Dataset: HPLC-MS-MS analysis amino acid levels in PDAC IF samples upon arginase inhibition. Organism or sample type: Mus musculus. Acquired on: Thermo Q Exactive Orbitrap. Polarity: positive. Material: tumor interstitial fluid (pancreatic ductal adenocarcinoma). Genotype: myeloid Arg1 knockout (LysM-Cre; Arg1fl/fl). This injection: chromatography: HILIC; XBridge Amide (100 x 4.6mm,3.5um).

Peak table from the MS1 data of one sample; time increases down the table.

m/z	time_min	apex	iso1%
116.8908	9.36	1.9e5	-
191.9821	9.36	1.9e5	-
444.9073	9.36	1.6e5	-
488.8291	9.36	1.5e5	-
184.8856	9.36	1.4e5	-
266.1233	9.36	9.4e4	-
372.8861	9.36	8.7e4	-
152.9348	9.36	6.4e4	-
292.8750	9.39	5.4e5	-
248.9535	9.39	4.2e5	-
318.8990	9.39	4.2e5	-
346.9300	9.39	3.9e5	-
418.8923	9.39	3.9e5	-
136.9217	9.39	3.2e5	-
136.9314	9.39	3.2e5	-
294.8727	9.39	3.1e5	-
400.8806	9.39	2.9e5	-
276.9080	9.39	2.8e5	-
136.9502	9.39	2.2e5	-
304.9020	9.39	1.8e5	-
376.9312	9.39	1.3e5	-
136.9534	9.39	1.3e5	-
178.0586	9.39	1.1e5	-
290.9640	9.39	9.7e4	-
320.8967	9.39	8.7e4	-
194.9664	9.39	7.7e4	-
121.9155	9.39	6.2e4	-
204.9273	9.41	7.1e5	-
162.8992	9.41	6.7e5	-
320.9155	9.41	6.0e5	-
384.9069	9.41	3.9e5	-
438.8573	9.41	3.3e5	-
342.8785	9.41	2.6e5	-
120.9606	9.41	2.5e5	-
402.9182	9.41	2.4e5	-
260.9340	9.41	2.1e5	-
136.9283	9.41	1.9e5	-
482.8855	9.41	1.9e5	-
120.9712	9.41	1.8e5	-
472.8550	9.41	1.6e5	-
428.9330	9.41	1.6e5	-
86.9086	9.41	1.6e5	-
109.0759	9.41	1.1e5	-
424.8815	9.41	1.1e5	-
225.0255	9.41	1.1e5	-
79.2287	9.41	8.6e4	-
422.8836	9.44	4.4e5	-
222.9392	9.44	3.6e5	-
122.9454	9.44	3.1e5	-
278.8990	9.44	2.8e5	-
374.8781	9.44	2.2e5	-
360.9576	9.44	1.6e5	-
456.8815	9.44	1.5e5	-
482.9048	9.44	1.4e5	-
202.9515	9.44	1.3e5	-
127.1058	9.44	1.2e5	-
194.8986	9.44	1.1e5	-
206.9256	9.44	9.2e4	-
80.9867	9.44	6.9e4	-
406.9096	9.46	7.1e5	-
96.9217	9.46	6.7e5	-
276.9011	9.46	5.8e5	-
330.9561	9.46	5.7e5	-
84.9112	9.46	4.9e5	-
80.9930	9.46	3.6e5	-
149.9927	9.46	3.2e5	-
358.9039	9.46	3.2e5	-
302.9261	9.46	3.1e5	-
146.9254	9.46	2.8e5	-
326.9047	9.46	2.8e5	-
304.9416	9.46	2.6e5	-
466.9104	9.46	2.6e5	-
412.9595	9.46	2.5e5	-
278.9551	9.46	2.2e5	-
152.9746	9.46	2.1e5	-
98.9187	9.46	1.9e5	-
135.9771	9.46	1.7e5	-
360.9018	9.46	1.5e5	-
192.0396	9.46	1.5e5	-
75.2352	9.46	1.4e5	-
176.0082	9.46	1.2e5	-
232.9586	9.46	1.2e5	-
80.9534	9.46	1.0e5	-
422.9409	9.46	9.9e4	-
178.0237	9.46	9.8e4	-
370.9310	9.46	7.5e4	-
188.9533	9.48	6.4e5	-
368.9329	9.48	5.3e5	-
450.9358	9.48	4.0e5	-
106.9505	9.48	3.9e5	-
488.9125	9.48	3.7e5	-
440.9071	9.48	2.2e5	-
466.9309	9.48	2.2e5	-
494.9614	9.48	1.6e5	-
163.9906	9.48	1.5e5	-
313.9983	9.48	1.3e5	-
386.9444	9.48	1.2e5	-
216.0144	9.48	1.2e5	-
187.0687	9.48	1.1e5	-
282.7416	9.48	7.4e4	-
216.9481	9.48	5.8e4	-
314.9824	9.51	7.8e5	-
232.9796	9.51	5.6e5	-
396.9849	9.51	3.6e5	-
262.9249	9.51	3.2e5	-
178.9247	9.51	2.0e5	-
148.0843	9.51	1.9e5	-
344.9275	9.51	1.7e5	-
299.9829	9.51	7.0e4	-
243.9956	9.51	7.0e4	-
260.9277	9.53	8.1e5	-
265.1115	9.53	4.4e5	-
64.0134	9.53	2.2e5	-
71.2418	9.53	2.2e5	-
450.9571	9.53	2.0e5	-
366.9935	9.53	1.9e5	-
200.0405	9.53	9.9e4	-
434.9618	9.55	4.9e5	-
472.9389	9.55	3.7e5	-
104.9789	9.55	2.7e5	-
176.0292	9.55	2.3e5	-
478.9879	9.55	2.0e5	-
104.9810	9.55	1.3e5	-
352.9591	9.58	8.5e5	-
284.9554	9.58	7.9e5	-
104.9872	9.58	6.4e5	-
104.9856	9.58	4.2e5	-
342.9299	9.58	4.1e5	-
424.9328	9.58	3.9e5	-
284.9930	9.58	3.3e5	-
146.0125	9.58	3.0e5	-
146.0241	9.58	2.2e5	-
272.9545	9.58	2.2e5	-
105.0285	9.58	1.9e5	-
91.7423	9.58	1.1e5	-
63.9983	9.58	8.2e4	-
64.0207	9.58	6.6e4	-
284.9587	9.60	5.6e5	-
120.0031	9.60	2.6e5	-
164.9478	9.60	1.9e5	-
105.0382	9.60	1.8e5	-
354.9567	9.60	7.6e4	-
62.9818	9.62	5.5e5	-
187.0228	9.62	4.1e5	-
104.9547	9.62	2.3e5	-
262.9069	9.62	1.2e5	-
202.0061	9.62	1.2e5	-
64.9775	9.62	7.7e4	-
134.0186	9.65	6.0e5	-
463.0140	9.65	4.9e5	-
272.0059	9.65	2.6e5	-
185.8083	9.65	2.0e5	-
310.9309	9.65	1.7e5	-
105.4949	9.65	1.5e5	-
426.9307	9.65	1.3e5	-
104.4924	9.65	1.2e5	-
469.3264	9.65	9.6e4	-
67.2484	9.67	4.9e5	-
188.1913	9.67	2.0e5	-
108.2496	9.67	1.6e5	-
183.0827	9.67	1.1e5	-
62.4859	9.67	9.5e4	-
149.0183	9.67	7.4e4	-
76.4788	9.67	6.2e4	-
381.0113	9.69	5.8e5	-
125.0708	9.69	1.2e5	-
380.0273	9.69	1.1e5	-
121.9694	9.72	3.7e5	-
146.0244	9.72	2.8e5	-
187.0295	9.74	1.2e5	-
268.9785	9.76	7.3e5	-
350.9781	9.76	7.2e5	-
268.9742	9.76	5.1e5	-
186.9815	9.76	4.7e5	-
432.9725	9.76	4.4e5	-
186.9744	9.76	2.5e5	-
228.9830	9.76	2.4e5	-
87.7489	9.76	2.2e5	-
123.0027	9.76	1.5e5	-
216.0217	9.79	2.1e5	-
229.1405	9.79	1.9e5	-
387.0024	9.79	1.5e5	-
62.9819	9.81	7.9e5	-
350.9826	9.81	5.5e5	-
186.9661	9.81	3.7e5	-
187.0142	9.81	3.0e5	-
65.0129	9.81	2.6e5	-
176.0657	9.81	2.6e5	-
160.0342	9.81	2.4e5	-
351.0295	9.81	2.4e5	-
283.0185	9.81	2.2e5	-
78.0313	9.81	1.9e5	-
104.4929	9.81	1.3e5	-
190.0022	9.81	1.2e5	-
62.4863	9.81	9.1e4	-
408.9591	9.83	6.8e5	-
268.9479	9.83	2.8e5	-
433.0427	9.83	1.7e5	-
132.0031	9.83	1.6e5	-
300.0122	9.83	1.4e5	-
244.0523	9.83	1.1e5	-
410.9386	9.86	4.4e5	-
269.0216	9.86	4.0e5	-
284.0092	9.86	1.9e5	-
304.9998	9.88	3.2e5	-
146.0129	9.88	3.1e5	-
147.0156	9.88	2.1e5	-
164.0291	9.88	2.1e5	-
354.0080	9.88	1.8e5	-
463.2994	9.88	1.0e5	-
62.9819	9.90	8.2e5	-
490.9619	9.90	5.4e5	-
492.9409	9.90	3.1e5	-
206.0394	9.90	2.0e5	-
298.0241	9.90	2.0e5	-
106.0391	9.90	1.9e5	-
293.0083	9.90	1.3e5	-
271.9808	9.90	1.0e5	-
138.0258	9.90	8.6e4	-
104.9732	9.90	7.0e4	-
328.9351	9.93	5.6e5	-
186.9709	9.93	1.9e5	-
219.9460	9.93	9.2e4	-
63.9984	9.93	8.2e4	-
268.9446	9.95	2.3e5	-
136.0480	9.95	1.9e5	-
249.0452	9.95	1.1e5	-
410.9556	9.97	2.4e5	-
148.0228	9.97	2.2e5	-
104.9630	9.97	1.7e5	-
119.0577	9.97	9.8e4	-
187.0500	9.97	8.4e4	-
67.0417	9.97	7.3e4	-
246.9506	10.00	6.4e5	-
269.0455	10.00	2.6e5	-
162.0498	10.00	2.4e5	-
286.9764	10.00	2.3e5	-
492.9590	10.00	1.7e5	-
409.9625	10.00	1.1e5	-
167.0581	10.00	1.1e5	-
64.9775	10.00	1.0e5	-
426.9120	10.00	8.7e4	-
268.8467	10.02	1.6e5	-
104.9555	10.02	1.6e5	-
149.9927	10.02	9.6e4	-
60.0809	10.02	5.1e4	-
453.9806	10.04	5.1e5	-
104.9552	10.04	2.5e5	-
269.0540	10.04	1.2e5	-
266.9541	10.04	1.2e5	-
92.1101	10.04	1.1e5	-
271.9727	10.04	1.0e5	-
189.9695	10.04	8.1e4	-
186.9578	10.04	7.9e4	-
105.0046	10.07	3.5e5	-
104.9802	10.07	3.4e5	-
306.9532	10.07	2.5e5	-
224.9508	10.07	1.9e5	-
268.9428	10.07	1.4e5	-
245.9574	10.07	1.1e5	-
269.1198	10.07	1.0e5	-
344.9275	10.07	7.0e4	-
162.9506	10.09	6.2e5	-
426.9864	10.09	3.8e5	-
375.9649	10.09	3.6e5	-
485.9852	10.09	3.0e5	-
144.9846	10.09	2.8e5	-
105.0296	10.09	2.3e5	-
105.0384	10.09	1.9e5	-
349.9958	10.09	1.8e5	-
268.9501	10.09	1.7e5	-
124.9372	10.09	1.3e5	-
310.9306	10.09	1.2e5	-
269.1524	10.09	1.2e5	-
178.9249	10.09	1.2e5	-
469.9536	10.09	9.9e4	-
149.0184	10.09	6.7e4	-
83.0621	10.09	5.8e4	-
328.9530	10.11	2.6e5	-
228.9918	10.11	1.3e5	-
284.0093	10.11	9.2e4	-
406.9670	10.11	8.6e4	-
296.0653	10.14	1.6e5	-
497.9655	10.14	1.6e5	-
105.4960	10.14	9.4e4	-
376.3412	10.14	9.1e4	-
174.0139	10.14	6.0e4	-
185.8100	10.16	1.7e5	-
117.0841	10.16	8.1e4	-
282.9775	10.16	6.3e4	-
371.9775	10.18	8.0e5	-
105.0058	10.18	2.7e5	-
390.9932	10.18	2.4e5	-
121.9742	10.18	1.8e5	-
227.0163	10.18	1.4e5	-
432.9201	10.18	1.1e5	-
414.9544	10.18	9.8e4	-
183.0827	10.18	9.7e4	-
212.9718	10.18	8.5e4	-
105.0658	10.18	6.0e4	-
105.0141	10.18	4.6e4	-
246.9328	10.21	6.9e5	-
472.9963	10.21	2.1e5	-
247.0037	10.21	9.2e4	-
276.1549	10.21	8.2e4	-
322.9692	10.21	7.1e4	-
298.1364	10.21	6.5e4	-
320.1186	10.21	5.7e4	-
105.0473	10.21	5.3e4	-
344.9839	10.23	5.0e5	-
434.9836	10.23	4.9e5	-
267.9928	10.23	3.4e5	-
350.9178	10.23	3.3e5	-
104.0083	10.23	1.9e5	-
458.9440	10.23	1.5e5	-
200.9746	10.23	1.2e5	-
393.2852	10.23	8.7e4	-
455.9595	10.23	8.5e4	-
268.9525	10.23	8.2e4	-
469.3275	10.23	6.3e4	-
223.0079	10.23	5.3e4	-
268.9148	10.25	4.9e5	-
309.9367	10.25	1.3e5	-
204.9403	10.25	8.8e4	-
411.9696	10.25	7.5e4	-
391.9390	10.25	7.5e4	-
75.0633	10.25	5.5e4	-
404.2058	10.28	4.9e4	-
262.9812	10.30	6.0e5	-
205.0346	10.30	5.5e5	-
305.9486	10.30	2.0e5	-
180.9784	10.30	1.8e5	-
450.9574	10.30	1.4e5	-
270.9121	10.30	1.4e5	-
128.9481	10.30	1.3e5	-
162.0758	10.30	8.3e4	-
426.9119	10.30	6.1e4	-
169.9797	10.30	5.0e4	-
474.9179	10.30	4.9e4	-
172.1524	10.30	4.4e4	-
359.3148	10.30	3.8e4	-
376.9410	10.33	4.6e5	-
294.9382	10.33	3.4e5	-
474.0453	10.33	3.4e5	-
332.9514	10.33	3.3e5	-
146.9253	10.33	3.0e5	-
147.9978	10.33	2.6e5	-
316.9201	10.33	2.4e5	-
329.9667	10.33	2.3e5	-
436.9618	10.33	1.3e5	-
310.9123	10.33	1.2e5	-
128.9584	10.33	1.2e5	-
250.1777	10.33	1.0e5	-
280.0917	10.33	8.9e4	-
494.9205	10.33	8.8e4	-
348.9253	10.33	8.5e4	-
406.9094	10.33	8.2e4	-
160.9584	10.33	8.0e4	-
151.0841	10.33	7.8e4	-
265.9306	10.33	7.7e4	-
107.9667	10.33	7.0e4	-
80.9930	10.33	6.2e4	-
345.9408	10.33	4.8e4	-
392.9150	10.35	9.4e4	-
366.8913	10.35	7.8e4	-
120.9616	10.35	6.7e4	-
210.9561	10.38	8.0e5	-
392.0424	10.38	6.4e5	10
266.9226	10.38	3.7e5	-
122.9453	10.38	3.0e5	-
202.9432	10.38	2.7e5	-
183.9743	10.38	2.6e5	-
262.9066	10.38	1.7e5	-
247.9643	10.38	1.7e5	-
284.8883	10.38	1.6e5	-
272.9564	10.38	1.5e5	-
226.9041	10.38	1.4e5	-
178.9926	10.38	1.1e5	-
218.9172	10.38	9.5e4	-
313.9356	10.38	9.1e4	-
91.0582	10.38	8.6e4	-
360.9572	10.38	8.2e4	-
351.9746	10.38	8.1e4	-
378.9199	10.38	7.7e4	-
153.0631	10.38	7.6e4	-
255.0972	10.38	6.5e4	-
292.8756	10.38	5.9e4	-
216.9843	10.38	5.9e4	-
291.9540	10.38	4.8e4	-
148.0843	10.38	4.5e4	-
222.8882	10.38	4.3e4	-
476.0247	10.38	4.3e4	-
274.9358	10.38	3.9e4	-
188.0078	10.38	3.2e4	-
222.0047	10.40	6.8e5	-
160.9012	10.40	6.1e5	-
223.9458	10.40	4.3e5	-
180.9037	10.40	4.3e5	-
168.9458	10.40	3.5e5	-
226.9301	10.40	3.5e5	-
